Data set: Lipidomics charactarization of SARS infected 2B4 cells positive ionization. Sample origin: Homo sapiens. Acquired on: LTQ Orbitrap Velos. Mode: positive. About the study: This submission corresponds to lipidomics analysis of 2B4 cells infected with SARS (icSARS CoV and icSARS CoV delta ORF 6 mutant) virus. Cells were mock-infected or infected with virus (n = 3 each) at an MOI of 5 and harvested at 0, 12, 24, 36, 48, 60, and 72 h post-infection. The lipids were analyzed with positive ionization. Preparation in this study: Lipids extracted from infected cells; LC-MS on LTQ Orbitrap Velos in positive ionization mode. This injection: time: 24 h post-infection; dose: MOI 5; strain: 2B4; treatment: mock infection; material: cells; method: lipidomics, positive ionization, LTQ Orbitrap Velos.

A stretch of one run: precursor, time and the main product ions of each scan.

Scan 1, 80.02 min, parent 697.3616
m/z|RA
305.3650|5.6
311.2715|100.0
312.3161|21.7
323.3597|24.2
340.0851|4.3
573.6290|10.1
599.6770|6.7
678.6876|2.4
679.6389|11.0
680.5396|22.5

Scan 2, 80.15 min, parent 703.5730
m/z|RA
184.0136|100.0
340.3048|4.1
364.3441|14.5
365.3170|13.2
463.2737|3.7
605.5389|5.5
606.6728|2.1
685.6599|21.5
686.8373|3.9
695.0378|3.5

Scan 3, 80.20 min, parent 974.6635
m/z|RA
198.1577|13.7
409.2909|9.2
527.4359|19.7
549.4240|13.5
605.6371|21.4
627.6456|67.7
629.3901|17.4
646.6346|12.7
647.6177|9.6
655.6497|100.0
675.8510|30.9
677.8984|30.7
689.5640|11.7
701.8702|20.5
704.0364|14.5
770.5441|9.2
792.0204|11.0
793.5471|11.5
810.8828|20.1
836.8458|13.2
838.7849|20.2
843.4832|9.2
889.9395|9.3
892.5463|17.0
903.7233|11.3
932.7704|24.3
956.8214|16.3
957.8246|49.4

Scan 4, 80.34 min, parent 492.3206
m/z|RA
191.0643|2.9
223.1677|3.3
238.2487|3.6
304.3042|2.3
319.3182|2.5
408.2636|2.3
419.3487|2.5
420.1614|3.5
432.2609|5.9
434.3705|2.4
435.3562|2.9
436.2717|33.0
438.2336|3.3
450.7024|3.7
457.7626|3.7
461.4565|2.3
473.2216|5.7
474.3951|29.5
475.3892|100.0
476.2490|3.7
481.3633|3.1
483.3082|4.8
484.0031|6.4

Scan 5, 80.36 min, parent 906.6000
m/z|RA
229.1069|7.4
287.0352|6.7
465.4330|6.8
475.4047|11.6
524.1372|7.1
529.5989|10.6
561.6484|7.0
577.5206|50.7
579.6041|26.3
604.7430|24.1
605.6265|100.0
606.5995|15.5
607.7147|64.3
626.6481|7.5
632.6102|10.0
633.7402|22.9
635.6982|21.2
645.6521|9.4
646.5090|30.1
649.6579|11.9
685.6115|10.0
758.1891|7.9
775.5868|6.3
821.6974|74.4
835.6101|7.3
888.5200|12.5
889.8436|54.3
890.4651|23.0

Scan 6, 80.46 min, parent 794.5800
m/z|RA
184.0282|43.9
198.9935|7.1
437.2271|2.9
457.2947|7.5
459.3224|9.7
493.5614|3.8
495.5020|21.1
509.5674|3.5
521.5182|25.8
523.5048|65.8
535.6730|7.6
549.4910|31.6
551.6370|6.4
559.4911|3.6
563.5951|2.8
577.6100|8.2
605.6301|2.7
613.5748|3.4
615.0048|4.1
622.6440|6.2
651.6003|3.2
653.5927|100.0
735.6390|37.2
736.5425|10.1
742.2085|2.8
751.7223|4.9
776.7859|11.1
777.6503|21.3

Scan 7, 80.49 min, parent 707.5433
m/z|RA
146.9375|3.7
184.0021|100.0
185.0426|14.7
186.0067|6.6
263.1425|3.9
267.0648|2.9
321.2755|3.0
409.3664|5.4
451.3669|3.6
476.3130|2.9
497.5224|4.0
523.7010|3.3
532.0061|2.9
551.4178|2.7
580.2604|6.8
581.5196|8.8
583.5983|5.6
591.6187|2.9
592.5009|5.8
595.9576|4.2
606.4401|9.2
609.5462|6.7
637.6519|3.3
647.5731|3.1
664.6021|5.3
671.5154|4.9
689.2886|10.0
690.1216|9.2

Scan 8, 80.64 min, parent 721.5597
m/z|RA
184.1163|82.1
185.1202|20.4
283.2686|5.9
403.3177|5.8
437.4501|4.8
469.2812|12.9
565.5300|10.6
577.2230|7.9
580.8430|6.5
592.5554|6.9
595.4411|81.6
596.4180|6.8
597.5085|28.8
598.6891|6.4
606.4738|100.0
610.1299|14.8
616.6658|5.9
635.4106|5.6
637.4130|5.8
661.5153|50.6
662.6861|6.0
665.4973|9.6
677.3073|8.6
685.4659|10.6
703.6786|24.8
704.5851|51.0
705.6967|4.7
709.5410|11.6

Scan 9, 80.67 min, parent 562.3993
m/z|RA
209.1108|5.7
223.0669|9.4
253.3152|9.7
255.0958|5.1
280.3395|5.9
295.3025|9.5
303.1732|5.8
322.8372|6.1
384.2836|9.1
397.4371|9.3
412.1724|5.1
426.2779|17.2
431.3214|6.3
449.1721|5.3
456.3755|5.2
460.3970|6.3
475.4503|11.5
481.2257|8.4
490.6546|8.3
502.4152|12.5
518.7610|8.4
523.9139|8.8
526.7918|5.3
527.4355|10.0
544.6694|100.0
545.5491|19.4
553.1059|8.2
553.9319|9.1

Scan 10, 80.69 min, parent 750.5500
m/z|RA
184.1186|4.5
185.1040|2.7
359.2970|15.1
361.2783|21.0
364.2390|100.0
365.3720|7.3
366.3051|5.3
387.2961|42.6
390.3018|73.3
392.3835|30.4
493.6731|3.4
496.3930|3.2
551.6080|2.0
606.7335|2.6
609.6401|10.4
626.5643|5.3
652.6464|4.5
653.8203|3.6
692.8419|2.9
707.5758|7.8
712.8757|2.2
732.5025|47.6
733.4880|6.4

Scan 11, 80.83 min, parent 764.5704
m/z|RA
102.1273|54.6
120.0539|5.2
180.1046|6.6
184.0727|100.0
184.1926|5.3
185.0756|21.8
186.0762|13.2
211.9867|6.0
212.2155|5.9
255.7979|6.4
427.7218|6.6
569.1158|6.4
628.9738|5.9
671.7410|6.6
750.2629|6.4

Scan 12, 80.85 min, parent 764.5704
m/z|RA
184.1485|28.9
185.0472|12.8
186.0402|5.3
337.2585|6.0
378.3333|23.2
387.3402|9.9
391.2991|7.0
437.2842|9.4
462.5352|4.5
465.3427|7.0
477.4262|4.6
493.5312|21.1
496.3042|4.3
510.4291|5.9
522.3246|4.2
579.6072|13.7
591.6262|6.1
613.5241|8.9
619.7745|4.7
623.6063|100.0
624.8372|4.1
627.6306|5.7
629.7891|4.7
640.7479|7.2
663.6077|6.8
705.5261|12.0
746.8175|32.0
747.5900|15.5

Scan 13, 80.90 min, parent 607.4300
m/z|RA
247.2110|2.5
265.2563|9.6
266.2112|8.4
267.2209|7.0
268.2902|4.3
321.2405|2.6
322.3616|2.7
495.3606|11.3
551.3381|100.0
552.0425|3.5
589.7248|2.5
590.5358|2.1
598.4419|4.1

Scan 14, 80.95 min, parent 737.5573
m/z|RA
184.0942|23.3
185.0963|10.2
211.1350|10.4
263.1990|100.0
378.2766|10.9
457.2867|13.4
473.2344|7.4
475.3159|23.0
511.6603|7.9
519.3411|22.7
520.4785|10.8
527.3609|12.1
529.2297|8.9
541.6486|11.1
583.6042|14.8
591.6780|11.3
597.5236|10.1
601.4918|19.3
611.6285|12.6
615.5280|7.6
639.5969|7.3
663.5562|55.0
679.5240|11.9
681.6921|8.5
718.6367|7.8
719.7014|20.4
720.4203|21.0
728.6512|15.2

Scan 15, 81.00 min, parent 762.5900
m/z|RA
184.0352|100.0
184.9875|21.3
186.0554|7.2
378.4325|2.3
476.3142|3.1
577.6279|17.8
719.5468|6.8
744.6238|3.0
745.8012|3.2

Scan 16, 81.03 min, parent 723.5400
m/z|RA
185.0587|4.5
203.1857|3.3
249.2738|5.3
290.2126|2.8
360.4227|4.7
362.1851|2.8
364.2423|15.8
365.2783|12.0
439.5119|2.9
465.7130|3.1
470.3295|2.2
560.0541|2.5
577.5616|3.6
596.3383|3.1
597.4878|10.8
599.5511|100.0
600.6259|4.2
603.5829|3.6
608.4944|5.9
625.5598|4.4
636.5219|2.1
661.3004|2.1
663.4822|4.6
664.6121|11.7
680.6989|4.8
705.7269|22.9
706.5841|16.3
714.6417|5.6

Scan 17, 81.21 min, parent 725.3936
m/z|RA
185.1714|3.5
269.2057|2.3
333.3651|8.4
340.0177|7.5
351.4066|31.9
361.2865|25.3
362.2188|37.5
364.2979|61.9
365.2533|56.6
377.8699|2.5
426.7330|2.9
475.3040|2.7
542.6746|3.5
589.7059|3.4
590.9283|2.5
601.5942|8.7
602.6422|2.7
606.6132|3.2
627.6697|6.1
661.6635|2.3
665.5153|2.9
666.6125|100.0
682.6431|5.2
689.6610|3.1
694.9247|3.9
706.6229|3.3
707.5840|32.2
708.5133|30.2

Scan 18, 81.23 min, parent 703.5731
m/z|RA
184.0186|100.0
184.7834|3.2
339.4123|4.1
340.3569|2.1
364.3063|12.4
365.2726|11.2
605.6636|4.3
685.5715|24.1
686.3426|3.1
695.2631|2.5

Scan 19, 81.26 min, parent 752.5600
m/z|RA
361.2274|28.3
364.3380|14.6
365.2491|2.8
389.3343|6.0
390.3494|2.3
391.3550|2.5
392.2973|100.0
611.6484|4.5
693.6071|2.1
709.6400|3.4
734.6224|18.8
735.6512|2.0

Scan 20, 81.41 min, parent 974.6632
m/z|RA
293.2736|24.4
318.3145|30.7
356.2341|27.6
463.3505|46.7
469.4686|22.5
589.5430|27.1
627.7463|27.1
629.4301|27.1
649.6242|20.7
653.7563|22.3
655.6365|63.9
677.9324|39.5
689.7234|20.9
701.7430|33.1
710.5715|52.2
711.8054|28.4
717.7875|57.9
718.7167|100.0
776.7035|66.0
796.8760|31.4
821.7166|31.9
827.8592|28.0
843.6488|53.4
887.0277|26.9
889.5757|35.1
916.5440|26.1
956.9730|55.3
957.7667|77.3

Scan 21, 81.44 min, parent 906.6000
m/z|RA
283.1234|13.8
286.9836|13.5
304.3566|6.7
342.3605|5.8
429.1858|6.8
568.3088|7.0
591.4451|8.1
604.6920|13.6
605.6982|100.0
606.6074|6.9
607.6545|52.8
608.7020|8.6
609.8185|6.0
623.2853|6.6
625.6036|6.3
633.7568|22.8
635.7499|8.1
645.6889|15.6
646.5719|20.9
747.6486|6.7
821.6576|99.5
822.4566|11.0
827.0270|7.2
847.4497|6.4
863.7833|7.0
878.8656|10.7
889.0743|11.4
889.9896|24.6

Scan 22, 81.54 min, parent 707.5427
m/z|RA
179.1284|2.4
184.0104|100.0
185.1311|36.1
186.1189|5.1
321.9964|2.9
329.3040|3.5
351.3013|3.8
391.4368|5.2
400.4709|4.4
451.3287|4.3
533.4299|3.7
561.8354|5.1
562.4929|2.8
572.4089|3.6
580.4139|6.0
581.4249|11.9
583.7311|5.0
589.5253|3.3
592.4975|5.7
595.3957|2.6
606.4146|2.4
633.5566|2.5
647.5960|8.5
648.6465|2.8
660.8646|3.4
680.0829|5.1
689.7334|27.8
690.4842|16.1

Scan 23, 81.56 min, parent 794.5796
m/z|RA
183.9825|46.1
199.0023|6.0
236.0240|2.2
438.3202|3.1
457.2227|3.9
459.1829|7.0
463.2961|2.5
495.5416|9.5
509.6552|5.9
521.4601|38.0
523.4730|68.4
535.5170|19.3
537.5737|12.0
549.5615|25.9
551.5284|8.5
554.2191|2.8
563.6082|4.6
577.5088|7.9
614.9696|2.7
622.5905|2.7
653.5806|100.0
734.8835|3.8
735.6347|22.5
751.5432|2.7
776.6536|8.8
777.6113|9.2

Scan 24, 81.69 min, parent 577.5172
m/z|RA
121.0581|2.0
123.1177|3.5
135.1600|3.8
137.0896|3.7
149.1757|4.5
151.1147|3.4
163.1786|4.4
165.1286|3.2
195.0986|1.9
201.0968|2.0
221.1473|3.4
223.1734|2.8
237.2445|7.0
239.2582|29.5
240.1373|2.0
247.1806|14.2
251.1861|2.5
265.1969|73.7
266.1361|3.4
283.2070|3.4
321.3468|19.3
323.3315|2.9
341.3934|3.6
503.5091|11.7
559.4808|8.5
560.4266|3.0
569.1327|13.5
577.5225|100.0

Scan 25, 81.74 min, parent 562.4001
m/z|RA
245.2576|8.2
252.2428|7.2
264.3057|13.7
279.2988|8.1
290.7773|10.5
307.2676|8.4
326.3412|16.6
337.2763|7.2
339.2811|7.6
341.3589|10.6
370.2664|9.7
381.1538|10.1
407.3774|9.0
432.9099|7.4
439.3753|7.9
469.6793|6.5
490.4152|18.3
501.2863|6.2
502.4512|9.2
506.4765|14.8
526.5450|17.8
527.6952|5.8
530.4300|6.8
532.2283|8.9
534.4243|8.5
544.4839|100.0
545.4709|37.8
547.1735|7.9

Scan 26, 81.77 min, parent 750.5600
m/z|RA
211.2084|2.5
266.2702|4.1
294.3008|2.2
320.8116|2.4
359.3290|4.5
361.2697|24.4
364.2458|100.0
365.2678|11.7
366.1751|3.8
387.3303|43.6
390.2449|83.3
391.4629|3.1
392.3199|27.4
493.5309|2.7
507.7888|5.2
551.5347|2.0
609.6471|12.1
610.5816|2.1
626.6031|3.6
690.8450|2.8
707.5963|2.0
732.6180|37.7
733.5682|4.9

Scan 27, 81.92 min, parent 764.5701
m/z|RA
184.0828|25.9
227.2232|4.6
269.1119|5.3
273.1948|5.9
378.2959|11.2
387.3992|14.1
390.3649|4.5
404.2871|5.7
467.5581|7.4
481.3653|9.9
491.4536|5.2
493.5189|21.3
495.1479|7.9
521.5419|29.3
549.4684|11.5
575.6877|4.5
579.5768|22.1
605.5737|6.2
623.6049|100.0
634.5388|8.5
666.7318|9.0
705.5983|10.4
706.6908|5.0
721.6418|15.8
729.7568|8.3
746.8551|13.5
747.8038|9.9
753.2585|9.4

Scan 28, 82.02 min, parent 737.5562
m/z|RA
184.0958|10.0
186.1833|8.8
263.2916|100.0
279.1178|6.4
349.3730|4.9
351.3908|5.9
455.3123|9.1
475.4507|9.0
478.5289|5.0
480.4755|8.3
481.5004|7.6
489.3568|5.2
492.4656|5.9
538.5140|10.6
591.7710|16.5
601.7288|15.1
608.4722|6.2
613.6727|20.0
622.4338|4.8
625.6868|11.3
639.6446|9.9
662.7329|6.8
663.5556|34.2
664.5579|6.0
677.3681|7.7
693.6584|7.1
719.5538|39.0
720.4457|33.0

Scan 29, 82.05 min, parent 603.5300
m/z|RA
149.0541|6.9
151.1412|3.0
157.1722|3.2
163.1100|3.3
175.1831|3.1
177.2186|4.8
187.1752|2.6
235.1967|2.5
247.2449|15.7
248.2568|2.6
263.2085|19.3
265.2189|72.5
266.2130|5.0
267.2296|6.0
291.3015|6.4
313.2351|3.1
319.3063|15.4
321.3589|15.2
339.2679|5.7
341.2879|40.5
519.3593|6.4
529.5702|23.5
543.4716|4.6
547.7090|7.0
568.5165|2.8
585.5537|8.0
586.5205|6.1
603.5381|100.0

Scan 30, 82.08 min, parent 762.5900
m/z|RA
184.0331|100.0
184.9833|17.0
186.0565|9.5
378.3025|4.0
385.3524|2.6
577.5494|28.1
621.7551|2.3
703.4023|2.3
719.3776|2.2
744.8408|3.3
745.5728|2.7

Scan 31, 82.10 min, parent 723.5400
m/z|RA
163.9821|3.0
261.8224|3.2
290.0993|3.5
360.4011|3.8
364.2644|21.3
365.2266|17.1
383.3428|3.3
415.3452|3.0
423.4172|3.0
503.2020|3.3
562.6666|4.4
577.6218|15.8
596.4519|5.2
597.4301|9.2
599.5407|100.0
600.4170|4.9
608.5125|7.8
618.5824|3.5
625.5585|5.9
662.4232|3.9
663.4681|5.0
664.5203|34.0
665.3117|3.4
667.2853|3.1
676.5405|3.9
681.2825|3.1
705.8230|10.9
706.4731|22.9

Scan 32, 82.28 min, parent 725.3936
m/z|RA
265.2634|3.1
267.2316|2.6
333.3921|12.7
340.0884|10.1
351.3171|47.0
361.2975|25.6
362.2712|35.8
364.2836|100.0
365.2496|88.3
366.1621|4.7
372.8879|2.7
420.4750|2.1
516.0145|3.0
519.4540|4.3
542.5867|5.0
591.0139|3.6
601.6727|5.7
627.7635|15.2
652.3221|2.1
663.4541|4.0
665.4634|3.4
666.5606|83.0
682.6655|10.0
707.5228|38.0
708.4071|37.0
717.2292|8.9

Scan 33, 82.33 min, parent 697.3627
m/z|RA
311.2869|100.0
312.3430|33.6
323.2869|47.9
340.0894|13.6
357.1959|3.0
375.1761|3.2
413.4869|2.3
454.3680|2.9
455.5065|2.2
482.4557|2.6
517.6070|3.3
551.6962|2.2
563.6311|5.4
573.5871|21.4
577.6006|4.6
585.1229|8.9
599.6164|14.1
605.7291|2.2
612.9534|3.7
621.5535|2.6
623.5878|2.6
637.3502|3.9
641.5342|2.1
656.1696|4.3
661.6912|2.3
669.4468|2.6
679.7831|26.9
680.4500|43.4

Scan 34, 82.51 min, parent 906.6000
m/z|RA
283.3499|10.9
286.9364|5.4
287.9432|6.1
483.3961|15.6
513.2948|9.2
548.3080|11.0
577.7032|5.7
579.7236|9.9
591.2714|8.3
603.6741|5.3
605.5662|61.7
606.5528|7.7
607.7082|34.7
622.6288|8.3
624.3957|13.2
634.1333|7.6
635.7521|11.4
646.6085|38.5
650.4373|5.6
749.6451|6.3
770.9031|12.1
782.5973|7.8
799.4028|5.4
805.5356|5.6
821.6367|100.0
848.4515|5.2
869.0165|8.4
889.8450|19.2

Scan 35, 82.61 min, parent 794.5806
m/z|RA
184.0417|42.0
185.0976|3.9
199.0042|7.1
236.0451|4.7
437.4900|4.8
457.3031|9.7
459.3839|10.9
493.4710|8.8
495.4445|23.4
509.6060|5.5
521.5756|36.5
523.5587|41.9
524.5424|4.1
535.5544|17.9
537.6588|5.8
549.4944|34.2
551.4816|11.6
577.5962|6.1
611.6882|5.2
614.7937|5.4
623.5334|3.6
636.1837|3.8
652.8993|10.0
653.6530|100.0
735.6543|34.3
736.6571|4.8
776.9749|13.9
777.6732|18.3

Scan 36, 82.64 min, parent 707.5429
m/z|RA
184.0897|100.0
185.0074|15.7
186.1294|4.5
199.2059|2.9
266.1212|4.2
279.2849|4.0
285.2398|2.6
323.1314|7.2
351.2887|5.8
469.2701|3.3
479.5098|6.6
492.5323|5.5
504.4236|3.3
553.2791|3.9
566.6956|4.6
581.4769|15.1
592.4047|7.9
606.4221|5.2
622.2255|2.7
631.3527|5.2
644.3375|2.9
647.6523|6.9
648.3945|4.0
665.2323|5.8
688.4075|10.2
689.6833|19.7
690.6069|8.6
695.5625|3.2

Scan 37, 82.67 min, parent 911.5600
m/z|RA
282.9664|34.2
627.5240|2.6
629.6563|14.1
649.6568|3.9
650.6215|6.3
651.5607|100.0
669.5099|5.1
893.5714|2.5

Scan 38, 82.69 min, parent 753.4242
m/z|RA
340.0901|5.9
361.3620|44.8
362.2653|29.1
364.2997|14.0
365.3177|18.6
366.3345|3.6
379.4271|49.2
389.3510|8.4
390.4258|9.0
391.3241|3.7
392.2639|100.0
393.3657|88.1
394.1777|6.1
415.3467|3.6
446.9406|2.6
485.4396|3.2
494.5433|4.6
535.3479|6.2
565.7251|3.1
612.5768|14.9
613.9370|3.0
628.5554|4.5
629.6094|3.6
694.7233|6.1
710.6168|7.5
735.0402|7.4
735.6418|36.0
736.4772|21.4

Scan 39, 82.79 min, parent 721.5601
m/z|RA
184.1057|80.5
185.0803|5.6
292.3502|4.1
433.6907|8.8
469.3204|15.3
479.3729|4.1
543.3770|5.1
552.2917|7.6
553.5386|4.1
565.5074|3.9
575.6184|5.9
581.1577|14.9
592.4614|8.7
593.6335|4.8
595.3688|100.0
597.5788|34.9
601.7451|5.4
606.4824|91.9
610.0672|8.0
623.5294|10.5
639.2642|6.4
660.9830|6.5
661.6513|61.5
662.2882|4.6
678.6132|6.0
691.6231|3.9
703.8260|23.4
704.5908|35.4

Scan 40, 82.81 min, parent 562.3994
m/z|RA
150.0894|8.4
228.2471|9.4
245.2844|7.6
255.2086|14.4
308.3164|14.4
310.2010|7.1
311.3591|5.4
314.1819|7.0
323.2320|7.3
324.2381|12.0
339.1056|11.1
343.1751|8.4
352.1586|8.1
380.2572|7.3
420.5170|22.1
432.4185|6.3
441.3025|11.5
449.3642|7.5
475.1950|48.0
500.4906|14.3
502.4993|10.1
516.3686|11.1
518.6638|9.6
526.6498|7.7
541.0152|18.0
544.5531|100.0
545.3989|55.4
553.9138|7.1

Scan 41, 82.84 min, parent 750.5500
m/z|RA
184.1147|4.5
266.3068|2.5
359.2545|8.3
361.2631|17.2
364.2560|100.0
365.2979|9.4
385.3546|2.3
387.2679|44.7
390.2756|76.2
392.2715|33.0
479.4069|2.1
510.3751|3.7
591.8613|5.0
609.6183|14.6
626.6570|3.4
627.8444|4.1
707.6395|5.2
732.6230|32.7
733.5778|2.6

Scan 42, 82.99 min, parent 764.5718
m/z|RA
184.0795|36.3
186.1323|8.8
378.2880|18.0
467.2825|11.7
469.2502|5.2
491.4714|3.9
493.5703|28.9
507.5117|7.1
509.4241|4.8
519.4396|8.0
521.6206|14.8
522.6049|4.7
549.4467|5.7
578.7553|3.9
591.9601|4.2
605.6237|4.6
618.4797|5.2
623.5822|100.0
640.5842|4.2
679.4343|5.0
704.6753|5.3
705.5374|6.7
709.4410|3.8
721.6393|14.8
726.0295|5.0
737.1486|4.6
746.7465|8.2
747.5806|4.3

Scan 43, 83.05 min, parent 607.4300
m/z|RA
265.3288|11.5
266.2342|12.3
267.3269|6.8
268.3104|8.3
269.2967|3.2
321.3415|3.0
322.2945|4.0
351.3395|2.3
495.2516|12.9
532.5740|3.6
533.5405|2.7
551.3194|100.0
551.9670|3.3
580.4567|2.1
589.3942|5.8
598.6436|18.2

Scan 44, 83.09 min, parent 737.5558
m/z|RA
263.2999|100.0
301.3745|27.3
303.2476|13.7
435.7219|7.5
457.3434|7.1
475.4133|21.2
493.3900|11.7
501.2114|9.2
519.2151|8.5
520.6333|7.5
548.3804|9.6
553.4218|10.6
556.3980|9.0
561.5334|9.3
592.4922|8.6
596.8366|8.2
601.7059|29.6
608.5909|14.5
613.4651|7.9
663.5554|31.8
664.4246|14.3
677.6833|22.0
679.5221|10.8
707.5732|8.6
719.5848|36.9
720.5960|22.0
725.4963|11.1
737.5563|52.0

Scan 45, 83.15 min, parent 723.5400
m/z|RA
249.2772|2.3
298.9675|3.9
310.2683|2.5
360.4178|4.1
364.3193|9.7
365.2657|9.8
485.1787|3.2
517.1180|3.2
570.4097|3.3
577.6385|8.3
587.1344|4.7
596.2696|2.1
597.3426|5.2
599.5750|100.0
600.5402|3.5
608.5656|3.1
625.5953|20.7
636.5749|7.4
663.5823|5.6
664.6014|14.6
667.5878|2.6
675.4960|2.7
678.8423|4.0
681.1761|5.1
698.6332|2.0
705.6968|6.9
706.5388|14.0

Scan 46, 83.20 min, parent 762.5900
m/z|RA
184.0104|100.0
185.1178|18.6
186.0744|9.0
378.3409|5.3
577.5082|25.3
621.6317|10.9
719.6517|5.0
744.6874|4.5
745.4373|2.9
762.5872|8.0

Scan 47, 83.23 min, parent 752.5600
m/z|RA
294.3417|2.6
361.3479|28.5
364.2478|13.5
389.2627|6.3
390.2908|3.4
392.2819|100.0
393.2423|2.1
611.5787|10.9
709.5369|3.2
734.6614|20.0

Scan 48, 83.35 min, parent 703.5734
m/z|RA
184.0054|100.0
339.3661|2.6
355.8534|2.5
364.3612|11.3
365.2733|10.7
605.5563|8.5
647.4337|2.2
685.5784|23.6
686.5076|6.8

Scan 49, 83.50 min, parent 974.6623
m/z|RA
283.3224|11.4
304.9898|9.7
310.1553|7.9
565.6729|10.2
589.7258|17.1
611.5896|16.7
627.6957|100.0
628.6840|12.7
630.5654|17.9
631.5699|11.9
633.5343|15.4
655.7527|56.7
673.8014|24.6
689.7549|11.2
703.9969|9.2
729.6594|8.8
838.6223|24.6
840.6956|12.3
843.7513|33.0
848.3842|20.3
849.3901|8.8
857.0616|9.7
882.8132|12.4
887.5594|25.9
889.6099|36.2
894.2699|35.0
916.9809|12.5
957.9673|29.3

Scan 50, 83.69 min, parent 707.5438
m/z|RA
184.0447|100.0
185.1365|19.2
233.2500|2.1
303.0891|3.1
310.1214|2.1
341.2659|2.2
360.2510|3.4
496.5374|2.1
522.4351|2.4
549.2883|2.2
561.5894|11.2
562.6047|3.3
579.5139|2.8
580.7150|5.6
581.4341|9.2
582.4525|2.0
592.1293|14.9
592.8187|2.8
603.5956|2.6
606.6257|2.6
609.7972|3.8
619.9313|2.1
647.5519|4.3
648.6927|2.3
666.6828|2.7
689.4471|6.0
690.5191|6.2

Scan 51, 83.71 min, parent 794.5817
m/z|RA
184.0656|49.0
198.9915|6.6
438.4067|5.0
457.3646|12.4
459.2344|6.9
463.3841|3.7
495.5518|9.5
502.9650|3.4
509.5922|7.3
521.5684|29.8
522.4845|3.6
523.6093|84.5
535.6296|16.8
537.5283|10.6
538.4515|5.9
549.5033|26.8
551.6123|10.8
563.6467|5.0
577.6920|4.9
614.7234|3.8
632.6959|6.2
653.6218|100.0
671.6688|4.5
735.6311|23.3
736.7041|4.6
768.2625|3.2
776.5711|7.3
777.6147|11.8
